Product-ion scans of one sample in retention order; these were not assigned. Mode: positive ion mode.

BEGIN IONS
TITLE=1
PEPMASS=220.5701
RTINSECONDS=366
105.0333 100
106.0381 22
125.0557 21
160.9975 23
161.0884 17
161.2097 4
163.0475 18
163.0710 50
165.9932 13
175.0079 20
179.0001 15
197.0123 30
200.0650 22
209.0607 20
212.9850 13
215.0206 32
216.0286 18
218.0691 32
219.0230 9
END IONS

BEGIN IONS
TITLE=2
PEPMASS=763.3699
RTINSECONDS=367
105.0325 12
184.1285 13
217.1554 12
274.9489 10
289.9179 14
321.1376 29
321.2458 10
348.8639 10
350.2005 10
365.1378 22
367.1449 10
371.1011 11
400.1247 12
419.2213 11
420.2046 16
421.2323 100
421.9945 16
422.1704 11
422.2332 57
423.2302 10
436.0938 11
436.2679 13
437.0672 12
440.1031 11
455.1485 11
505.3951 11
620.4326 11
660.8376 12
END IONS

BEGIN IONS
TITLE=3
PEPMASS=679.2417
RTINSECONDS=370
91.0492 12
155.1414 16
213.1276 12
220.0706 22
233.1125 11
259.1092 14
312.0820 17
333.2004 14
335.1606 12
335.2199 12
335.2375 13
337.1048 37
337.1945 12
337.2305 12
351.1667 12
356.2191 13
361.2356 12
365.0976 28
365.1355 100
366.1119 15
366.1403 24
367.1414 17
394.1404 12
413.4516 15
441.1193 13
515.3065 14
575.2112 13
609.2290 14
END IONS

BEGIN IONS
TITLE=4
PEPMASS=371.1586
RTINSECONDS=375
125.0957 69
137.1350 69
140.0656 97
165.0912 66
183.1388 80
187.0067 54
259.0031 71
260.8878 40
269.2592 100
273.1883 89
284.0913 49
292.2792 40
295.2214 49
341.2139 51
345.1910 60
346.0351 66
347.1919 74
348.8675 63
353.1956 57
353.3116 57
355.2007 54
364.8208 49
369.1459 60
371.1595 60
END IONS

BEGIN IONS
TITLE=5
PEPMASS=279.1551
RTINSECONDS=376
123.1148 18
149.0234 100
150.0225 25
150.1347 19
155.1464 14
167.0368 20
167.1037 22
197.1968 14
204.9195 22
205.0478 26
205.0823 41
215.1940 12
223.1034 21
233.9708 26
257.2151 20
263.2417 23
268.9461 17
END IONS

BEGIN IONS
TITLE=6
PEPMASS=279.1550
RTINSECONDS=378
95.0873 30
125.1359 20
131.0862 15
131.1090 21
145.0949 20
147.1169 25
149.0239 66
149.0969 24
149.1310 21
161.1238 34
165.1272 23
177.1670 14
179.1420 25
199.0045 28
205.0841 100
218.1133 36
219.2029 20
220.2243 14
234.1809 28
251.0750 22
261.2066 12
262.1828 10
END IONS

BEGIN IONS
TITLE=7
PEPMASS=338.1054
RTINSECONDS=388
151.1148 62
170.8599 100
183.1356 74
269.2726 72
292.8927 31
295.2252 51
338.1076 74
END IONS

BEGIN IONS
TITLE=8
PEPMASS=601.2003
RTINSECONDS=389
225.0201 27
234.0788 15
235.1786 26
253.1557 15
255.2099 15
261.1070 26
262.8928 18
299.1079 20
350.2680 24
359.1380 17
360.3203 15
381.0946 34
382.0962 17
383.0895 19
448.2332 33
451.2994 15
456.0077 16
471.9647 21
479.1647 15
479.1965 18
481.3429 23
535.3389 18
554.0878 23
554.8146 20
583.3644 18
583.9899 16
598.4291 18
601.2032 100
END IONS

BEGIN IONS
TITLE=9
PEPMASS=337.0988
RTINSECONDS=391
161.1391 73
173.1557 45
217.0824 82
252.9372 85
265.1515 76
278.2182 64
283.1561 39
291.1913 55
293.2168 100
320.2798 70
335.0916 91
335.2229 85
END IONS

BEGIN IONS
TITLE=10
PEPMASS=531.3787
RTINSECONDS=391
111.0788 68
125.0603 53
133.0867 55
158.9875 58
203.0622 42
234.1537 74
237.1128 84
263.0899 50
283.1595 47
289.1863 47
304.2028 63
313.2090 42
320.1586 71
370.2390 50
371.1669 66
408.2729 45
409.2593 53
415.9013 50
449.2543 87
451.3716 45
454.9283 74
471.2902 53
495.1246 71
497.8136 61
498.4803 68
507.2151 58
529.3528 50
529.8149 100
END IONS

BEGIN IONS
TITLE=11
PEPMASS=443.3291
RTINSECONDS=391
89.0649 31
109.0689 32
113.1326 18
133.0855 24
145.0710 23
175.0977 18
177.1115 29
202.1438 19
234.0805 19
257.2343 26
258.9234 23
270.0053 22
281.0689 26
287.1478 21
287.2052 18
312.8320 20
313.2408 15
337.2313 15
351.1930 26
351.3386 34
357.2160 17
385.2677 22
401.1816 23
407.3077 18
419.2178 17
435.7945 24
437.2549 19
443.3315 100
END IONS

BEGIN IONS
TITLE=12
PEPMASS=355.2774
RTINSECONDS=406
137.1282 7
170.0669 11
193.0021 7
247.2057 7
287.3436 8
292.3444 7
309.1340 6
309.2344 10
311.2252 10
314.3873 11
332.3122 13
335.2046 9
355.2809 100
END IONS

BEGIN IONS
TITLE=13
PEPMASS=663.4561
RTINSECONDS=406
165.0890 12
175.1109 10
177.1142 6
317.2114 7
320.9929 6
321.9284 8
333.2095 10
338.1169 9
361.1714 10
365.1373 10
366.1540 10
372.7762 9
373.9999 8
402.9026 12
417.2100 7
480.7621 8
488.1655 12
488.2050 7
563.3896 12
567.1016 6
617.1788 8
638.4296 10
643.4562 11
659.1503 6
660.9205 10
661.4633 7
661.5709 8
663.4650 100
END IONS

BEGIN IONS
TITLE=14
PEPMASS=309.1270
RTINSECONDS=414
82.9525 11
172.1089 2
260.9716 15
281.0284 9
290.8919 7
293.2845 9
307.3714 6
309.1301 100
END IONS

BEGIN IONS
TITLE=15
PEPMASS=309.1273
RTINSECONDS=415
149.0167 5
201.1256 6
211.1696 6
247.2055 6
249.1443 3
251.2643 9
262.9605 7
276.8743 4
284.7869 5
293.2097 3
304.7586 4
307.1761 3
307.2231 8
309.1316 100
END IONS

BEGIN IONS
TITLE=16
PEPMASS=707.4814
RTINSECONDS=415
122.1047 11
124.1221 15
204.0963 7
217.1644 11
283.2632 11
310.1921 14
321.0462 10
385.1776 11
400.1967 11
410.7914 8
426.9594 8
431.8702 8
461.8736 13
490.3588 7
540.6693 9
591.3567 9
614.9047 6
640.9930 10
642.0623 6
643.9409 9
650.8168 7
656.2081 7
677.3943 6
688.2495 13
689.4725 7
692.1577 7
705.5175 8
707.4896 100
END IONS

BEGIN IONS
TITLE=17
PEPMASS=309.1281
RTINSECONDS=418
117.0958 6
204.8851 10
218.8757 6
277.9058 5
278.8761 6
283.1894 15
286.8439 9
291.2590 8
293.2779 6
307.1795 5
309.1292 100
END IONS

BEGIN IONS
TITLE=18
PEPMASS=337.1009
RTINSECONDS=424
101.0482 29
175.1080 18
196.0711 18
285.0992 14
290.8510 21
337.1058 100
END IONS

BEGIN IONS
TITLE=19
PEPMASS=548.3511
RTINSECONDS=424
89.0621 18
131.0679 18
133.0868 15
135.1043 11
141.1661 15
144.0784 14
155.1834 23
175.0975 11
180.1080 13
201.0238 13
248.0797 11
329.3054 11
344.8471 13
359.2131 12
369.1586 13
377.2143 13
378.2671 12
442.0269 12
507.2860 12
537.2476 14
537.3676 18
537.5107 15
537.8016 12
538.4022 12
545.3480 12
545.5325 16
545.8814 25
548.3522 100
END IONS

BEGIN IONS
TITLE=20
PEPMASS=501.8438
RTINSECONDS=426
87.0427 86
89.0575 81
111.1183 81
117.0869 75
131.0676 67
133.0813 100
177.1083 83
193.9766 75
210.1054 69
234.0523 53
241.2142 53
241.2451 67
263.1310 50
277.9815 58
286.2836 69
288.1534 53
289.1616 86
297.1848 50
334.1833 69
377.2214 53
402.7494 72
458.1819 53
491.3634 72
493.3298 81
499.3637 50
END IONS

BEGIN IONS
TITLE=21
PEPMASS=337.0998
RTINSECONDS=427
101.8687 4
215.0768 10
239.8001 23
263.1799 12
319.3070 18
329.1933 13
335.2332 8
337.1019 100
END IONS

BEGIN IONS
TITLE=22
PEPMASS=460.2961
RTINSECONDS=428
90.0618 23
117.0979 35
133.0891 100
155.1776 29
239.1499 39
247.0613 25
283.1690 67
298.1646 47
333.1872 20
351.2032 61
399.1850 34
413.2770 32
421.2297 29
430.2821 35
440.8010 22
449.8109 28
457.3135 23
457.7760 23
458.3463 43
458.3874 25
458.7882 22
460.3016 90
END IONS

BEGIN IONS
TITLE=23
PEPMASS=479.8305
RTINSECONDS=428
83.0851 37
85.1067 45
89.0593 31
111.1229 36
177.0977 45
177.1052 36
197.2245 40
221.1326 34
265.1677 34
279.1258 40
280.8052 31
311.1963 31
327.2073 42
330.2390 46
331.1588 36
338.7983 34
350.7155 33
373.2147 33
376.2022 30
377.2149 100
439.3479 34
442.1826 34
455.7740 48
460.3259 52
468.8550 31
471.3272 54
END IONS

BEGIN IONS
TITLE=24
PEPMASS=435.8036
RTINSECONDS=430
89.0581 69
113.1324 75
166.0882 85
177.1140 65
198.2270 38
221.1442 52
241.2302 58
249.1191 62
271.1843 46
327.1912 58
329.6887 100
332.2538 52
374.2769 50
375.1944 56
377.2339 50
381.2789 52
398.2587 42
404.7671 42
427.2964 54
427.8221 77
431.1668 62
434.1990 37
END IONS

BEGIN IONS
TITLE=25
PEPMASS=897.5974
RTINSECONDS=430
356.2189 64
395.9966 47
444.0728 47
497.7641 64
505.1222 100
542.7595 75
613.6804 50
634.7007 64
680.7256 78
740.4448 42
740.5153 89
744.6940 39
750.1438 61
774.4901 72
782.7922 94
787.0437 47
793.3527 69
798.4991 53
802.6858 39
808.1227 42
823.9890 39
827.1704 61
850.0592 36
860.4725 42
874.9443 42
882.3941 89
894.6641 61
895.5757 47
END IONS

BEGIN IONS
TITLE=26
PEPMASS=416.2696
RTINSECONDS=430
85.1030 100
89.0573 48
117.0915 48
133.0898 90
178.1145 67
211.1869 48
233.8092 57
239.1500 62
251.1506 48
254.1419 69
255.1429 95
307.1027 29
341.8766 55
377.1990 52
396.4128 48
396.7935 52
399.0659 50
399.1534 48
413.3785 45
413.7592 64
414.3265 19
END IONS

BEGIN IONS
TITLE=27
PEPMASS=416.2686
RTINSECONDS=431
81.0357 42
89.0649 54
141.1637 53
196.1240 61
197.1154 47
200.1325 44
209.0506 21
233.0727 100
241.2486 30
273.1324 44
302.8249 54
314.8389 28
372.8640 56
377.2099 25
399.1810 19
399.7781 44
413.7751 40
414.2654 30
414.3079 68
414.3195 32
414.3357 47
414.3830 39
414.7682 40
END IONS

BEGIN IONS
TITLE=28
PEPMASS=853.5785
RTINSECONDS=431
89.0629 15
163.1116 9
171.0602 9
197.2272 9
251.1284 6
287.9578 6
317.9348 10
321.2136 8
329.1680 10
415.0684 12
427.2100 7
450.8124 6
471.2332 6
516.2618 8
579.5748 6
603.1338 10
675.6895 9
679.6294 10
733.5351 7
761.2950 13
795.4178 7
807.9828 12
808.0173 9
817.5984 10
849.6490 6
850.0007 6
851.5342 9
853.5840 100
END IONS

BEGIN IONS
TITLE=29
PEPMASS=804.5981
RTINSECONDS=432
87.0437 23
89.0610 17
117.0914 25
125.1358 13
133.0819 21
134.0877 23
200.9532 27
241.2548 21
265.1478 19
266.1508 25
285.2775 18
301.2087 18
431.9650 19
563.2138 14
572.0388 15
592.3881 15
601.5013 13
619.4408 17
657.1005 19
663.4048 15
671.3945 15
747.1356 24
761.5148 13
764.4854 19
785.1226 19
787.5704 26
788.5690 17
804.6079 100
END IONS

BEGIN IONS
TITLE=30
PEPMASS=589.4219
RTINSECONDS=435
133.0867 1
179.1741 1
197.2219 1
255.2291 1
266.1155 1
318.7881 1
363.2484 1
385.1935 2
386.8955 1
404.8196 1
406.9179 1
411.3559 3
412.3066 1
452.3112 1
464.4669 2
472.3932 2
488.6936 1
489.1603 1
503.3027 1
569.4507 2
571.3303 2
575.3835 1
586.3731 1
586.4856 2
587.4854 2
587.7837 1
587.8206 1
589.4301 100
END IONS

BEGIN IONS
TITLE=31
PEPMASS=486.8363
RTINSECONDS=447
89.0818 70
111.1103 78
114.0792 52
117.0937 76
133.0820 48
177.1114 38
179.1021 44
211.2420 38
212.9445 56
278.9261 58
314.1965 40
327.2022 44
327.2527 64
333.1403 42
377.2070 46
391.3383 46
429.2917 36
440.8391 100
443.3022 52
455.2382 38
466.3055 50
478.3438 54
481.2598 62
482.2695 36
484.3053 36
485.1120 36
END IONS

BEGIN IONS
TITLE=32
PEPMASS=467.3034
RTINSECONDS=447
85.1030 9
85.9244 10
89.0602 11
90.0656 11
143.0655 8
178.0828 8
210.1118 9
211.2420 9
217.0999 12
221.1385 13
232.1193 8
253.8660 7
277.2125 11
300.3042 14
327.1986 10
343.2886 8
351.1817 13
362.8271 8
369.2888 11
377.1877 11
399.1099 10
401.2732 12
410.3194 8
413.2694 7
437.2214 10
444.7448 8
465.1708 8
467.3063 100
END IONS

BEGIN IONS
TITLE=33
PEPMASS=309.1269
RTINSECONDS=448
200.8631 50
203.8859 100
205.1561 58
218.8758 83
268.8447 81
288.8544 81
307.2180 75
END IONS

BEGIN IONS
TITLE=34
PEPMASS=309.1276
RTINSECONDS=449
95.0854 7
187.1159 8
194.1048 2
230.8709 7
248.1992 7
272.8793 11
288.9018 5
309.1315 100
END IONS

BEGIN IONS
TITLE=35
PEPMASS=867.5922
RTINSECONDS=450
87.0429 8
113.1367 6
216.1444 6
284.8138 4
320.2047 3
353.2110 6
369.1054 4
413.2775 6
513.1660 6
522.7836 8
537.1835 5
601.4435 7
633.1970 6
747.4958 6
771.5726 4
799.3102 3
801.6766 5
820.8313 5
821.6987 7
845.4790 5
856.8433 6
862.6475 5
863.5914 6
863.6305 7
863.8821 5
864.5603 7
865.5863 9
867.6025 100
END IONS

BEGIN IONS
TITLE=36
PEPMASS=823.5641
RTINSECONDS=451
90.0619 3
101.0944 6
133.0797 4
184.8915 7
286.9790 5
328.9878 3
330.3076 2
358.7003 3
405.4006 3
440.7054 3
498.2177 3
546.8456 6
551.3114 6
559.4117 5
621.6144 3
693.5679 4
703.5263 4
722.4993 3
736.5488 3
802.6976 3
812.3974 3
819.0920 3
819.3143 6
819.6105 4
820.6301 6
821.5104 4
821.5903 4
823.5759 100
END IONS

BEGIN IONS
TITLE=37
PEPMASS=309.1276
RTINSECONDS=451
111.0473 18
175.9842 22
184.8888 21
236.8827 22
237.8707 18
241.0665 20
250.8006 9
253.8342 15
257.0553 24
289.9656 11
307.1762 17
307.2565 15
309.1316 100
END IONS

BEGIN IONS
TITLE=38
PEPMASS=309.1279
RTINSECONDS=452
170.8260 5
207.0975 20
286.9250 13
288.0765 19
306.6843 14
307.1378 17
309.1271 100
END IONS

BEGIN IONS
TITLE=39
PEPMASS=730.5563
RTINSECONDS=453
89.0649 33
99.0406 74
133.0683 48
133.0854 100
135.0860 52
155.1761 46
177.1158 56
221.0763 41
299.2956 96
371.2243 46
437.3422 48
451.3629 31
503.2926 50
504.3127 48
572.7113 30
587.3925 39
594.6546 35
614.0459 46
633.4517 30
634.4755 26
680.8561 33
713.5389 43
714.5314 43
715.5040 33
716.9750 35
722.7991 26
726.6002 41
727.5291 61
END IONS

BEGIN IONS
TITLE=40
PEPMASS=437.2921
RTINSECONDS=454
89.0592 14
97.0980 12
115.1110 13
117.0916 10
162.9186 15
173.1588 12
215.1413 11
231.1979 11
233.0730 12
267.1983 8
291.2218 12
313.1667 10
319.1793 8
329.7215 11
367.8134 8
368.9678 8
394.7931 14
397.8895 8
427.3259 12
437.2982 100
END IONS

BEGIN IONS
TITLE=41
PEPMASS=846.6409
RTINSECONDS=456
101.0985 12
115.1124 14
157.1197 7
173.1564 52
228.9023 9
231.1989 21
233.1765 14
288.2625 7
359.7347 12
366.2988 10
405.3126 11
407.0907 9
417.2385 17
451.9513 8
584.8036 12
621.7487 8
647.4684 9
675.9650 12
704.3192 9
761.6535 16
802.5117 8
804.5101 8
808.0110 7
829.6177 17
830.6171 10
836.2571 8
843.2515 8
846.6499 100
END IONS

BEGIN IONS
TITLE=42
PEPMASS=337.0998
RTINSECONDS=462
231.1039 100
291.1945 72
303.0575 97
END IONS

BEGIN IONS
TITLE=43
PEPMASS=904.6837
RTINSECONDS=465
114.9575 6
115.1106 35
116.1091 8
117.0960 8
173.1525 48
174.1552 5
175.1113 8
176.1326 8
231.2001 10
233.1739 5
290.2303 6
291.2123 7
331.2018 5
347.2750 5
348.2851 5
349.2632 6
369.2633 5
465.3418 7
487.3309 5
505.3432 6
525.5023 5
717.5209 7
737.4968 6
782.8060 7
818.7579 5
887.6696 7
888.6878 7
904.6952 100
END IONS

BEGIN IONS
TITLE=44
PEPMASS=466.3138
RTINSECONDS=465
115.0942 5
115.1133 15
117.0890 11
133.0847 5
159.1360 6
173.1550 11
175.1371 5
185.1385 6
191.1644 10
249.2048 5
313.1973 5
329.1982 5
347.1970 6
389.2424 6
427.3090 5
430.3003 6
434.7982 5
445.2669 5
445.3131 5
447.2870 7
448.3145 5
449.2933 5
449.3862 5
450.3999 5
463.8244 5
466.3200 100
END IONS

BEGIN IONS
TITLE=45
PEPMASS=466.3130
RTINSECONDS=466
81.0324 44
115.1135 65
159.1586 21
173.1553 100
174.1271 21
174.1651 23
215.1331 35
231.1984 20
271.1519 22
273.2025 31
274.1711 25
302.0849 19
307.2587 27
311.2286 22
347.1413 25
347.2795 21
370.2666 24
371.2457 19
387.2255 19
387.2843 26
429.2186 21
445.3130 23
455.3385 27
458.9990 20
464.3220 24
END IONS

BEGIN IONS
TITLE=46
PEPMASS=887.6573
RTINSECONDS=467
115.0707 5
115.1125 33
116.1048 6
116.8851 5
117.0950 7
173.1545 100
174.1590 6
174.1875 5
175.1351 13
177.1532 6
189.1459 5
191.1672 15
231.1959 32
232.1975 8
233.1737 9
249.2106 5
250.2097 7
290.2416 5
307.2506 7
347.2761 8
348.2851 8
363.2530 5
405.3160 8
426.3148 5
431.1930 6
450.2942 6
466.3539 5
597.4371 5
END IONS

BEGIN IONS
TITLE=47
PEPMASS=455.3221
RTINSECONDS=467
80.8675 14
81.0307 29
115.0301 18
115.0728 23
115.1110 84
116.1150 15
117.0903 79
118.0961 20
137.1075 15
173.1539 100
175.1327 42
175.1587 17
185.1223 17
191.1622 15
193.1492 19
231.1940 30
233.1730 48
249.2070 23
251.2209 19
269.1394 19
307.2490 23
311.2170 25
313.1954 16
349.2714 15
369.2722 17
370.2666 15
387.2621 17
429.3011 18
END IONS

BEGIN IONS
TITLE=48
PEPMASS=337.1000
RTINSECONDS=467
200.8608 100
295.8627 87
321.2256 57
END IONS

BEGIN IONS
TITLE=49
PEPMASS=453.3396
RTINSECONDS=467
81.0312 59
97.0649 27
99.0805 24
101.0606 21
115.1127 81
117.0895 73
119.0350 21
173.1534 100
175.1360 48
176.1351 21
177.1437 24
185.1331 19
191.1671 19
231.1914 45
232.1988 24
233.1756 48
243.1867 24
249.1702 22
251.2745 25
289.2411 34
309.2397 20
310.2105 19
347.2823 21
369.2679 20
414.6806 19
427.2899 24
429.2957 23
443.2982 23
END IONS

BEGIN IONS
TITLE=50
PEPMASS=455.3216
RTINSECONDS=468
81.0143 23
81.0308 36
97.1059 23
99.0802 23
101.0965 18
115.1117 100
117.0854 23
139.0730 23
159.1357 19
173.1533 74
174.1556 25
185.1381 27
215.1151 18
231.1925 56
232.1619 16
232.2044 17
233.1746 20
250.2113 23
309.2223 17
347.2853 16
387.2482 22
396.6830 21
396.7187 18
405.3206 19
407.3037 22
422.3511 20
445.3055 18
446.3171 18
END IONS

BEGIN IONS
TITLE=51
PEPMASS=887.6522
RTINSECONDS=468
115.1141 59
116.1163 15
117.0744 11
117.0911 16
173.1157 19
173.1539 100
173.2003 16
175.1357 25
176.1376 16
189.1455 23
231.1946 68
233.1717 12
249.2081 36
250.2050 12
289.2345 12
305.2388 12
309.2216 13
309.3196 12
347.2668 13
365.2857 31
377.1685 16
406.2875 12
463.3560 16
483.3462 15
505.3645 12
544.6965 13
599.4626 13
803.7591 12
END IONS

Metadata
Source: Homo sapiens
Acquired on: maXis
Clinical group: healthy
Method: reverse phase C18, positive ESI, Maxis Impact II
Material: skin swab, lower back
Time: Week 4
Study: Lululemon clothes study
Tags: clothes, beauty
Repository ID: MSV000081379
